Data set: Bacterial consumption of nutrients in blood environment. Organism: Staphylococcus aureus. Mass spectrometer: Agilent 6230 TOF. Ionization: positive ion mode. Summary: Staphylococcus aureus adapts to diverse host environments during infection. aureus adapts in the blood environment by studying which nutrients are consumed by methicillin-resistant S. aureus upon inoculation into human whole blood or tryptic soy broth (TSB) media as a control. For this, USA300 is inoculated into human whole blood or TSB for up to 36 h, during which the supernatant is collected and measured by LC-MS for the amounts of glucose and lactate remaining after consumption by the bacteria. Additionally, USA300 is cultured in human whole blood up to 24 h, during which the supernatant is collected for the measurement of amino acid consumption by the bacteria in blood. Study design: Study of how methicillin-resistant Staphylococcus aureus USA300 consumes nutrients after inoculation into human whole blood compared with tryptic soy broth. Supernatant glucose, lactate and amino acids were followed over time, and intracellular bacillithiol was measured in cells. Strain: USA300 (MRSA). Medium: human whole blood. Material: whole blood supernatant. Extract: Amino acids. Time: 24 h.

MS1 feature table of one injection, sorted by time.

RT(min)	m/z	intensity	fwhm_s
15.74	272.967	8.1e3	33
15.74	104.059	7.2e3	17
15.76	246.122	1.1e4	158
15.76	252.989	1.1e4	93
15.76	327.077	1.1e4	49
15.76	251.116	1.0e4	7
15.76	222.105	1.0e4	13
15.76	272.090	1.0e4	46
15.76	302.971	9.8e3	49
15.76	179.541	9.3e3	121
15.76	219.058	7.7e3	28
15.76	199.128	7.4e3	23
15.77	215.109	1.5e4	8
15.77	248.088	1.3e4	26
15.77	313.995	1.2e4	65
15.77	175.031	1.1e4	11
15.77	56.974	9.9e3	372
15.77	362.979	7.4e3	9
15.79	203.062	1.9e4	48
15.79	149.581	1.0e4	16
15.79	311.144	6.2e3	39
15.81	199.024	2.8e4	11
15.81	271.096	1.4e4	13
15.81	279.091	1.1e4	8
15.81	315.028	1.0e4	8
15.81	115.550	6.3e3	15
15.82	263.088	1.9e4	345
15.82	252.021	1.2e4	224
15.82	277.098	7.4e3	21
15.82	159.078	6.8e3	10
15.84	170.075	1.1e4	33
15.84	56.972	8.8e3	33
15.84	189.058	8.1e3	13
15.84	92.531	7.3e3	103
15.84	345.014	7.0e3	36
15.86	199.020	2.6e4	8
15.86	305.115	1.1e4	12
15.87	236.089	9.8e3	7
15.87	362.984	7.4e3	5
15.89	307.120	1.2e4	28
15.89	219.056	7.5e3	11
15.89	339.209	6.5e3	98
15.91	241.101	3.5e4	5
15.91	305.112	1.2e4	29
15.91	232.104	9.8e3	20
15.92	171.076	1.1e4	34
15.92	203.099	8.0e3	9
15.94	76.038	1.7e4	139
15.94	144.119	1.4e4	83
15.94	294.018	8.9e3	10
15.94	413.227	7.5e3	157
15.96	319.138	8.0e3	57
15.96	126.568	6.4e3	33
15.96	276.213	6.3e3	28
15.97	199.017	2.6e4	20
15.97	291.095	1.1e4	118
15.97	112.552	1.1e4	28
15.97	315.030	8.7e3	24
15.97	394.997	7.1e3	12
15.99	276.996	6.2e3	24
16.01	178.120	9.5e3	10
16.02	335.037	1.1e4	69
16.04	200.024	1.4e4	17
16.04	273.070	9.5e3	8
16.04	189.062	7.2e3	27
16.06	322.245	7.3e3	12
16.06	62.490	6.3e3	100
16.07	175.030	9.5e3	12
16.09	182.103	2.1e4	20
16.09	271.102	1.6e4	15
16.09	352.957	7.1e3	95
16.09	159.073	6.4e3	21
16.14	134.085	1.9e4	186
16.14	276.083	8.7e3	45
16.16	293.107	2.0e4	146
16.16	192.055	9.6e3	14
16.17	219.135	7.1e3	6
16.19	228.098	2.5e4	97
16.19	251.106	7.7e3	6
16.21	104.100	1.4e4	10
16.22	307.122	1.1e4	25
16.22	321.027	7.6e3	67
16.24	182.102	2.1e4	15
16.24	123.015	1.8e4	17
16.27	327.076	1.0e4	52
16.29	205.051	1.1e4	8
16.29	153.073	7.7e3	23
16.31	270.109	1.4e4	117
16.31	200.048	1.0e4	7
16.31	249.086	8.4e3	26
16.31	204.033	6.7e3	4
16.32	221.112	2.2e4	9
16.32	175.029	8.7e3	27
16.32	277.099	6.9e3	4
16.34	159.007	2.0e4	11
16.34	113.051	8.0e3	7
16.34	369.066	6.9e3	50
16.36	150.572	7.3e3	250
16.36	280.190	6.9e3	7
16.37	210.102	1.9e4	8
16.37	285.100	9.9e3	30
16.37	199.076	7.7e3	12
16.37	189.058	7.3e3	10
16.39	199.016	2.4e4	22
16.39	104.106	1.3e4	24
16.39	337.055	1.0e4	21
16.39	219.058	7.2e3	14
16.41	279.092	1.3e4	122
16.41	178.124	9.2e3	19
16.41	113.046	8.6e3	27
16.41	216.074	7.7e3	18
16.42	322.184	1.7e4	4
16.42	142.072	8.7e3	27
16.42	314.000	8.4e3	29
16.42	294.016	8.1e3	103
16.42	280.174	8.1e3	13
16.44	273.076	9.6e3	21
16.44	272.094	9.3e3	39
16.44	235.165	6.2e3	7
16.46	232.105	1.0e4	5
16.47	345.012	6.4e3	5
16.47	109.534	6.3e3	28
16.49	204.123	6.5e3	12
16.51	123.015	1.8e4	13
16.51	277.097	7.2e3	11
16.51	204.024	7.1e3	9
16.52	293.041	6.5e3	24
16.54	291.092	1.0e4	13
16.54	252.994	6.6e3	9
16.56	221.117	2.3e4	42
16.56	178.121	7.3e3	6
16.56	212.099	6.3e3	20
16.57	115.552	6.3e3	53
16.59	322.184	1.6e4	5
16.59	399.246	8.6e3	98
16.59	133.559	7.4e3	60
16.59	336.322	6.5e3	8
16.61	232.100	1.0e4	6
16.62	295.132	7.7e3	7
16.62	147.002	6.2e3	29
16.64	178.124	9.1e3	10
16.64	154.072	6.5e3	30
16.66	233.058	1.6e4	12
16.66	112.553	1.2e4	20
16.66	171.077	1.0e4	22
16.66	302.972	7.8e3	8
16.66	216.079	7.3e3	8
16.66	277.102	6.6e3	9
16.67	192.057	1.0e4	34
16.69	322.190	1.8e4	7
16.69	270.107	1.4e4	5
16.69	277.180	6.2e3	33
16.71	144.119	1.6e4	104
16.72	104.060	6.5e3	39
16.72	218.149	6.2e3	33
16.74	199.083	7.9e3	8
16.74	413.224	7.3e3	5
16.74	176.140	6.6e3	102
16.76	165.006	6.5e3	18
16.77	159.009	2.1e4	44
16.77	322.184	1.7e4	55
16.77	115.080	1.2e4	67
16.77	221.067	1.1e4	42
16.77	276.082	8.4e3	12
16.77	204.026	7.3e3	15
16.77	316.977	6.8e3	65
16.79	182.106	2.4e4	69
16.79	313.998	9.5e3	44
16.79	277.098	7.8e3	6
16.81	233.072	1.4e4	18
16.82	249.093	9.5e3	5
16.82	235.116	8.8e3	10
16.82	321.025	7.1e3	19
16.84	315.028	8.2e3	12
16.84	62.026	7.3e3	45
16.84	219.134	7.1e3	14
16.84	280.190	6.9e3	23
16.86	84.995	1.1e4	12
16.86	319.139	8.0e3	12
16.86	254.109	6.4e3	11
16.87	104.105	1.5e4	124
16.89	149.581	9.9e3	9
16.89	154.069	6.7e3	19
16.92	241.091	3.2e4	14
16.94	182.991	1.8e4	436
16.94	171.080	1.1e4	11
16.94	327.076	9.5e3	10
16.94	276.088	8.6e3	39
16.94	277.100	8.4e3	23
16.96	251.111	1.2e4	45
16.97	127.069	2.8e4	22
16.97	254.105	6.8e3	8
16.99	235.099	9.4e3	10
17.01	178.121	9.5e3	15
17.01	216.078	6.9e3	10
17.04	287.092	1.6e4	147
17.04	205.053	1.2e4	54
17.04	199.082	9.5e3	24
17.07	262.089	1.2e4	62
17.07	272.098	9.1e3	27
17.07	276.081	8.0e3	10
17.07	224.104	6.8e3	19
17.09	215.109	1.7e4	80
17.09	251.112	1.2e4	11
17.09	171.083	1.2e4	6
17.09	277.176	6.5e3	21
17.09	235.165	6.2e3	13
17.11	84.995	1.1e4	23
17.11	232.102	9.9e3	5
17.12	254.109	6.8e3	11
17.12	165.006	6.4e3	51
17.14	123.014	1.5e4	12
17.14	273.079	8.5e3	11
17.17	127.032	3.2e4	22
17.17	199.015	2.4e4	57
17.19	285.105	1.1e4	15
17.19	216.078	7.0e3	9
17.19	77.508	6.7e3	158
17.20	241.091	3.2e4	44
17.20	134.085	1.9e4	129
17.20	191.063	9.0e3	10
17.20	302.975	7.1e3	8
17.22	171.085	1.3e4	17
17.24	112.552	1.1e4	18
17.24	150.122	1.0e4	38
17.24	321.028	7.7e3	42
17.25	285.108	1.2e4	44
17.25	394.990	7.8e3	9
17.25	268.124	6.9e3	84
17.27	311.147	9.7e3	38
17.27	189.061	7.7e3	78
17.27	154.072	7.6e3	25
17.29	307.120	1.2e4	61
17.30	147.000	7.0e3	9
17.30	311.197	6.3e3	33
17.30	316.977	6.2e3	9
17.32	127.045	3.1e4	11
17.32	233.073	1.5e4	50
17.32	295.138	1.1e4	24
17.32	172.087	8.7e3	187
17.32	273.073	8.6e3	6
17.32	277.099	8.3e3	7
17.32	212.101	7.1e3	36
17.34	113.046	8.7e3	22
17.34	281.122	7.1e3	11
17.34	219.138	6.3e3	11
17.34	252.993	6.2e3	9
17.35	302.972	6.9e3	10
17.37	229.054	1.7e4	509
17.37	235.100	1.2e4	5
17.37	204.026	7.3e3	25
17.37	216.084	7.0e3	7
17.39	104.102	1.4e4	9
17.40	369.067	7.1e3	26
17.42	254.104	7.6e3	16
17.44	337.059	8.8e3	13
17.44	218.151	7.3e3	9
17.45	309.133	8.1e3	70
17.47	127.069	2.9e4	31
17.47	303.093	1.5e4	124
17.47	149.579	1.1e4	273
17.47	313.999	9.6e3	14
17.47	234.106	8.6e3	12
17.47	104.060	6.7e3	29
17.47	179.539	6.6e3	9
17.49	223.097	1.7e4	133
17.49	273.087	9.7e3	13
17.49	280.162	7.5e3	7
17.50	115.080	1.3e4	68
17.50	313.995	9.8e3	9
17.50	352.955	6.9e3	11
17.54	248.084	1.2e4	21
17.54	285.108	1.1e4	10
17.55	234.109	7.9e3	13
17.55	254.113	6.9e3	11
17.59	315.029	9.2e3	10
17.59	281.128	8.8e3	12
17.60	179.543	7.8e3	29
17.62	276.084	8.8e3	25
17.64	204.024	8.1e3	17
17.64	98.096	7.2e3	326
17.64	159.077	6.9e3	9
17.65	115.551	6.3e3	62
17.67	254.107	7.2e3	6
17.67	266.107	7.2e3	17
17.67	362.979	6.8e3	42
17.69	108.106	7.8e3	128
17.70	142.070	9.9e3	71
17.70	150.125	9.4e3	12
17.70	280.160	7.3e3	8
17.70	204.027	6.4e3	8
17.72	277.103	9.1e3	42
17.74	142.073	9.8e3	16
17.74	302.975	7.8e3	19
17.74	224.105	6.6e3	13
17.75	272.967	6.8e3	96
17.77	76.039	1.5e4	7
17.77	113.046	8.3e3	36
17.79	213.108	1.5e4	24
17.79	262.095	1.2e4	9
17.80	291.099	9.9e3	18
17.80	212.106	7.6e3	29
17.82	285.110	1.2e4	36
17.82	84.995	1.0e4	21
17.82	219.139	6.7e3	12
17.84	178.124	9.9e3	94
17.84	335.036	9.2e3	70
17.84	216.086	7.1e3	7
17.85	270.110	1.4e4	14
17.85	235.165	7.4e3	29
17.85	277.177	6.6e3	79
17.85	304.264	6.6e3	34
17.87	200.051	1.2e4	16
17.87	313.998	9.8e3	122
17.87	234.113	9.1e3	21
17.87	219.127	6.8e3	18
17.87	329.158	6.8e3	43
17.89	249.101	1.6e4	38
17.89	262.093	1.3e4	14
17.89	142.075	9.2e3	12
17.89	276.089	7.9e3	8
17.89	313.159	7.6e3	32
17.89	254.109	7.2e3	4
17.92	272.101	9.2e3	111
17.94	399.246	8.4e3	52
17.94	147.001	6.3e3	13
17.95	183.084	2.4e4	8
17.95	159.009	1.8e4	21
17.95	235.102	1.1e4	12
17.95	172.089	9.8e3	32
17.95	219.056	8.3e3	156
17.97	209.185	7.4e3	148
17.97	323.178	6.2e3	8
17.99	149.579	1.1e4	38
17.99	216.084	7.8e3	10
18.00	233.071	1.6e4	6
18.00	295.145	1.6e4	42
18.00	76.036	1.5e4	27
18.00	142.070	9.2e3	12
18.02	279.100	1.1e4	8
18.02	302.971	7.4e3	13
18.05	233.075	1.4e4	30
18.05	232.105	1.3e4	68
18.05	153.074	9.6e3	252
18.05	321.025	6.7e3	24
18.07	171.089	1.6e4	40
18.07	266.107	6.9e3	13
18.07	133.559	6.9e3	52
18.07	175.030	6.8e3	7
18.10	195.099	2.9e4	7
18.10	200.053	1.1e4	38
18.10	192.082	8.8e3	10
18.10	273.082	8.7e3	13
18.10	321.030	7.0e3	9
18.10	362.977	6.5e3	16
18.12	336.324	7.7e3	406
18.12	264.101	6.2e3	17
18.14	313.159	8.0e3	15
18.15	246.063	2.1e4	299
18.15	200.006	1.8e4	256
18.17	280.156	8.7e3	19
18.17	199.125	7.8e3	7
18.19	235.106	1.2e4	14
18.19	307.124	1.1e4	14
18.19	280.263	6.7e3	362
18.20	279.103	1.1e4	13
18.22	127.068	2.6e4	12
18.24	316.977	7.0e3	67
18.25	127.031	3.2e4	12
18.25	295.211	1.8e4	173
18.27	293.114	1.8e4	25
18.29	285.113	1.3e4	6
18.29	281.127	9.8e3	22
18.29	280.164	8.4e3	9
18.29	179.542	8.1e3	27
18.29	322.242	7.7e3	9
18.29	204.027	6.8e3	31
18.29	507.222	6.4e3	403
18.30	278.209	1.9e4	12
18.30	322.184	1.6e4	22
18.30	84.995	1.3e4	10
18.30	279.100	1.2e4	5
18.30	150.123	1.0e4	123
18.30	272.965	6.5e3	23
18.32	127.046	3.2e4	29
18.32	203.062	1.8e4	196
18.32	213.108	1.6e4	7
18.32	76.038	1.5e4	26
18.32	115.080	1.3e4	49
18.32	273.083	8.5e3	9
18.32	352.957	7.9e3	54
18.32	321.027	7.6e3	55
18.32	470.970	6.3e3	229
18.34	302.967	7.3e3	8
18.34	252.992	6.9e3	10
18.34	362.973	6.7e3	13
18.35	62.490	7.5e3	163
18.35	266.109	6.9e3	11
18.37	205.055	1.2e4	16
18.37	216.082	7.8e3	8
